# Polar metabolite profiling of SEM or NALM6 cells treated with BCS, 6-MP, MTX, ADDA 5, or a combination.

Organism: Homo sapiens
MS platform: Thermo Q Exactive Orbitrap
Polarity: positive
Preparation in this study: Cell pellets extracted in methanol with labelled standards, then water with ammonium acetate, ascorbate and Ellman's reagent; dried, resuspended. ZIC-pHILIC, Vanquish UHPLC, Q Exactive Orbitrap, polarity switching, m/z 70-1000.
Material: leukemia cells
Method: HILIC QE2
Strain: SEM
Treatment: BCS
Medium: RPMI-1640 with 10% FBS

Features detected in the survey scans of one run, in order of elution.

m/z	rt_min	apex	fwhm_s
100.112	6.66	5.6e5	9
72.044	6.66	3.6e5	10
177.087	6.66	1.4e5	16
152.057	6.71	6.8e5	18
380.091	6.71	4.9e5	22
146.045	6.74	4.9e5	18
218.066	6.74	1.6e5	25
111.092	6.79	1.6e6	16
139.074	6.79	7.0e5	7
99.055	6.81	1.6e6	6
99.079	6.81	1.3e6	6
101.035	6.81	1.1e6	18
124.083	6.81	9.7e5	22
76.039	6.81	9.7e5	18
111.067	6.81	8.0e5	7
115.050	6.81	7.4e5	6
114.066	6.81	6.8e5	7
99.092	6.81	4.7e5	16
203.139	6.81	4.5e5	15
86.084	6.81	4.0e5	19
107.060	6.81	3.9e5	18
99.068	6.81	3.4e5	16
836.914	6.81	3.2e5	6
178.123	6.81	2.5e5	30
440.943	6.81	2.4e5	12
410.101	6.81	2.1e5	21
197.056	6.81	1.3e5	52
134.081	6.86	2.7e5	10
278.087	6.86	2.2e5	22
230.066	6.86	1.5e5	55
165.051	6.88	4.4e5	39
100.063	6.91	7.1e5	7
124.083	6.91	6.0e5	9
182.045	6.91	1.8e5	13
124.100	6.96	1.1e6	6
158.154	7.01	1.4e6	16
397.145	7.01	4.1e5	9
721.505	7.01	2.5e5	6
836.913	7.01	2.5e5	12
300.069	7.01	2.4e5	18
788.614	7.01	2.0e5	6
461.358	7.01	1.5e5	18
336.023	7.01	1.3e5	18
217.046	7.03	4.5e5	12
418.961	7.03	4.1e5	15
440.943	7.03	2.9e5	12
814.933	7.03	2.4e5	7
132.095	7.03	1.8e5	10
177.088	7.08	1.6e5	19
181.029	7.11	2.6e5	28
102.066	7.13	1.4e6	10
113.071	7.13	1.2e6	6
414.005	7.13	9.3e5	6
130.098	7.13	9.1e5	6
117.066	7.13	9.1e5	6
77.091	7.13	8.9e5	7
131.082	7.13	8.6e5	6
115.087	7.13	8.3e5	6
170.093	7.13	7.6e5	6
100.112	7.13	7.1e5	9
127.087	7.13	6.0e5	6
100.051	7.13	6.0e5	10
145.097	7.13	6.0e5	6
75.055	7.13	5.5e5	7
129.066	7.13	5.3e5	6
161.092	7.13	5.1e5	10
184.108	7.13	5.1e5	12
89.071	7.13	5.0e5	7
132.102	7.13	4.8e5	6
141.077	7.13	4.8e5	6
72.081	7.13	4.7e5	7
168.113	7.13	4.5e5	6
144.113	7.13	4.3e5	9
129.102	7.13	4.3e5	6
86.060	7.13	4.3e5	6
182.093	7.13	4.2e5	7
209.103	7.13	3.7e5	6
101.107	7.13	3.6e5	6
195.088	7.13	3.4e5	9
185.103	7.13	3.4e5	6
117.102	7.13	3.1e5	7
200.103	7.13	3.0e5	12
157.097	7.13	3.0e5	6
171.088	7.13	2.8e5	6
172.108	7.13	2.7e5	6
198.088	7.13	2.7e5	6
174.087	7.13	2.6e5	7
169.072	7.13	2.4e5	7
178.098	7.13	2.4e5	6
146.092	7.13	2.3e5	9
207.124	7.13	2.3e5	6
211.119	7.13	2.2e5	6
223.119	7.13	2.1e5	7
196.108	7.13	2.1e5	12
227.114	7.13	2.1e5	4
201.098	7.13	1.9e5	6
86.096	7.13	1.9e5	13
221.103	7.13	1.9e5	6
169.097	7.13	1.8e5	6
205.108	7.13	1.8e5	6
